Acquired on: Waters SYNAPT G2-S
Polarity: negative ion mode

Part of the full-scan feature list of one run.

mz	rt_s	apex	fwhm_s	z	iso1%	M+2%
411.126	399	1.5e4	26	-	-	-
263.627	399	1.3e4	34	-	-	-
457.205	399	1.3e4	29	1	24	-
429.175	399	1.1e4	21	1	24	-
552.245	399	8.6e3	17	-	-	-
162.023	399	8.0e3	24	-	-	-
225.113	399	7.5e3	26	-	-	-
373.186	399	7.0e3	17	-	-	-
325.201	399	4.6e3	26	-	-	-
176.028	399	4.1e3	29	-	-	-
415.195	403	8.3e4	17	1	20	-
463.231	403	2.5e4	21	1	27	-
643.367	403	1.9e4	24	-	-	-
413.180	403	1.8e4	26	1	22	-
465.247	403	1.2e4	16	-	-	-
331.139	403	1.1e4	17	-	-	-
507.221	403	1.0e4	12	-	-	-
443.191	403	5.7e3	29	-	-	-
567.277	403	5.7e3	12	-	-	-
483.185	403	3.9e3	12	-	-	-
545.259	403	3.5e3	33	-	-	-
329.160	407	1.0e5	21	-	-	-
305.160	407	7.0e4	21	-	-	-
526.245	407	4.3e4	21	1	33	-
319.139	407	3.6e4	26	-	-	-
532.310	407	1.8e4	21	-	-	-
581.294	407	1.8e4	17	-	-	-
337.076	407	1.7e4	21	-	-	-
391.195	407	1.6e4	33	1	24	-
459.221	407	1.6e4	29	1	23	-
441.174	407	1.6e4	17	-	-	-
288.618	407	1.2e4	17	2	33	-
387.201	407	9.2e3	29	-	-	-
527.283	407	8.8e3	26	-	-	-
437.178	407	7.8e3	17	-	-	-
583.309	407	7.5e3	17	1	34	-
271.154	407	5.6e3	21	-	-	-
611.193	407	3.7e3	38	-	-	-
315.181	407	3.5e3	33	-	-	-
553.262	407	3.3e3	16	1	37	-
